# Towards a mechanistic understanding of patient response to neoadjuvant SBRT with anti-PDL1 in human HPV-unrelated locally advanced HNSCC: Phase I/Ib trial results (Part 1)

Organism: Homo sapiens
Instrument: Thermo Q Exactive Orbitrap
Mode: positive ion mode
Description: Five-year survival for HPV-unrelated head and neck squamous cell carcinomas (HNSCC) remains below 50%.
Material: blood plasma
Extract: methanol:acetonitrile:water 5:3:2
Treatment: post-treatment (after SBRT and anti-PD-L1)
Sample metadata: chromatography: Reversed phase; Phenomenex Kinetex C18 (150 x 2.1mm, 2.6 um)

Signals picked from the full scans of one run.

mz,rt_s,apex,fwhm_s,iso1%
125.986,76,4.1e5,41,-
87.081,79,1.9e6,20,6
105.091,79,8.3e5,20,-
69.071,79,4.0e5,21,-
100.076,85,6.5e5,25,-
145.049,90,1.5e6,67,-
104.107,93,1.8e6,31,-
144.065,93,6.4e5,2,-
158.961,98,5.0e5,23,-
652.732,101,5.9e5,5,15
182.081,101,1.2e6,2,10
375.139,101,1.0e6,2,19
660.837,101,5.5e5,17,16
659.834,102,4.2e6,14,-
631.802,102,2.1e8,4,12
614.776,102,4.6e7,3,12
360.967,102,2.1e7,3,12
655.802,102,7.2e5,3,25
487.872,103,7.6e5,3,-
205.097,103,1.4e7,2,13
188.070,103,1.4e7,2,12
785.901,103,1.1e7,2,22
818.865,103,6.6e6,1,26
239.149,103,9.0e5,2,-
253.128,103,7.7e5,1,-
146.060,103,5.2e5,1,-
173.130,103,5.1e5,1,-
270.154,103,4.9e5,1,-
118.065,103,4.9e5,2,-
172.133,104,1.2e8,2,10
154.122,104,1.1e7,2,9
152.071,104,6.9e6,1,10
636.758,104,4.1e6,7,11
180.065,104,1.6e6,2,-
127.039,104,1.2e6,4,-
137.096,104,1.1e6,2,-
371.101,104,9.0e5,68,-
373.124,104,8.7e5,2,-
203.620,104,8.0e5,2,32
297.082,104,7.7e5,66,-
554.175,104,7.6e5,15,51
628.194,104,6.0e5,11,61
155.107,104,5.7e5,2,-
389.111,104,5.1e5,66,39
209.138,104,4.9e5,2,-
406.233,104,4.8e5,2,-
95.086,104,4.1e5,2,-
284.134,104,4.0e5,1,-
261.144,104,3.8e5,1,-
463.130,104,3.8e5,66,-
119.086,104,3.6e5,2,-
300.201,104,1.9e6,2,14
283.175,104,1.1e6,2,-
179.118,104,8.1e5,1,-
122.097,104,4.0e5,1,-
232.027,104,3.2e6,3,10
314.180,104,1.8e6,2,13
249.054,104,6.3e5,3,8
622.291,104,6.1e5,2,-
505.907,104,6.1e5,2,-
297.154,104,6.0e5,2,-
608.312,104,5.7e5,2,33
275.142,104,4.3e5,2,-
248.022,104,3.5e5,2,-
344.227,105,4.4e6,2,15
358.207,105,3.1e6,1,16
313.085,105,2.0e6,1,14
118.087,105,1.9e6,2,5
328.160,105,1.3e6,1,-
74.097,105,1.1e6,3,-
182.985,105,1.1e6,3,-
104.107,105,8.9e5,2,-
327.201,105,7.7e5,2,14
102.034,105,6.7e5,4,-
253.164,105,5.7e5,1,-
333.115,105,5.6e5,1,-
246.170,105,4.6e5,1,-
227.175,105,4.5e5,1,-
151.096,105,4.3e5,67,-
199.988,105,4.0e5,3,-
262.038,105,3.6e5,2,-
388.254,105,5.5e6,1,17
207.149,105,5.0e6,1,13
402.233,105,2.8e6,1,17
432.280,105,2.8e6,2,19
139.075,105,2.3e6,3,8
372.186,105,1.8e6,1,-
167.013,105,8.7e5,2,-
338.149,105,6.4e5,1,-
377.141,105,6.2e5,1,-
486.864,105,5.9e5,2,-
156.102,105,4.9e5,1,-
174.112,105,4.3e5,1,-
371.227,105,3.7e5,1,-
446.259,105,9.4e5,2,20
416.212,105,7.4e5,2,17
476.306,106,1.3e6,2,22
87.081,106,1.1e6,2,6
160.133,106,9.1e5,1,-
105.091,106,6.8e5,2,-
490.285,106,5.0e5,2,-
129.102,106,1.0e6,2,-
520.332,106,5.9e5,2,-
235.180,107,8.0e6,2,15
265.118,107,1.9e6,2,12
737.732,107,4.0e5,2,-
829.821,107,3.7e5,1,-
187.096,107,7.2e7,2,10
205.107,107,1.3e7,2,10
227.089,107,8.6e6,2,10
111.044,107,1.8e6,2,-
222.134,107,1.4e6,2,-
101.060,107,1.4e6,2,-
169.086,107,5.4e5,2,-
83.050,107,5.3e5,2,-
737.618,107,5.1e5,2,-
664.158,107,3.8e5,1,-
829.695,107,3.8e5,1,-
737.506,107,3.7e5,3,86
129.055,107,3.4e6,2,8
147.065,107,1.3e6,2,-
188.128,107,1.0e6,2,-
142.123,107,6.6e5,2,-
84.058,107,3.5e5,7,-
170.118,107,3.2e6,2,-
180.065,107,4.8e5,2,-
138.055,108,9.8e5,3,-
274.092,108,3.6e5,3,-
114.092,109,1.2e7,3,7
286.201,109,1.7e6,3,18
341.243,109,5.9e5,2,-
194.115,110,9.6e5,2,-
167.013,110,3.6e5,3,-
172.133,110,1.1e7,2,10
245.138,110,2.8e6,2,13
155.107,110,2.5e6,2,11
110.020,110,2.0e6,2,-
109.102,110,1.7e6,2,9
263.149,110,1.7e6,2,15
285.131,110,1.7e6,2,14
173.117,110,1.5e6,2,-
154.990,110,1.1e6,3,-
182.985,110,7.7e5,2,-
111.021,110,7.3e5,11,-
102.034,110,6.1e5,5,-
280.175,110,4.9e5,2,-
217.191,110,4.2e5,2,-
122.547,110,3.8e5,6,-
177.091,110,5.5e5,2,-
308.206,110,4.3e5,2,-
128.107,111,3.4e6,3,8
310.201,111,8.5e5,3,23
83.050,111,1.2e6,1,-
69.071,111,4.6e5,1,-
271.094,111,2.6e6,2,13
179.107,111,9.9e5,2,-
288.217,111,8.8e5,2,-
509.233,111,6.6e5,2,-
328.084,111,5.9e5,4,23
325.248,111,5.8e5,2,-
503.216,111,4.2e5,2,-
215.128,112,1.7e8,2,12
233.138,112,1.6e8,2,13
255.120,112,5.8e7,2,12
250.165,112,2.7e7,2,13
129.055,112,2.7e7,2,7
147.065,112,1.7e7,2,7
111.044,112,1.1e7,2,6
197.117,112,7.9e6,2,13
101.060,112,7.9e6,2,4
84.064,112,5.2e6,11,-
256.154,112,4.3e6,2,14
278.196,112,3.5e6,2,17
487.251,112,3.3e6,2,22
84.081,112,1.7e6,10,-
519.188,112,1.3e6,2,25
76.040,112,1.3e6,10,-
153.091,112,1.3e6,2,-
105.091,112,1.2e6,2,-
118.087,112,1.1e6,7,-
114.074,112,9.4e5,6,-
84.058,112,8.8e5,11,-
113.060,112,7.9e5,7,-
142.086,112,6.3e5,2,-
195.123,112,5.9e5,8,-
170.081,112,5.6e5,2,-
87.081,112,5.5e5,2,-
252.112,112,4.5e5,2,-
525.374,112,4.3e5,9,-
151.112,112,4.1e5,2,-
151.096,112,3.6e5,8,-
177.073,112,3.6e5,4,-
350.181,112,9.8e6,2,16
187.096,112,8.1e6,2,10
355.136,112,3.8e6,2,16
333.154,112,3.7e6,2,17
205.107,112,5.1e5,2,-
628.194,113,4.7e5,7,58
253.120,113,1.1e7,2,12
167.047,113,2.2e6,2,6
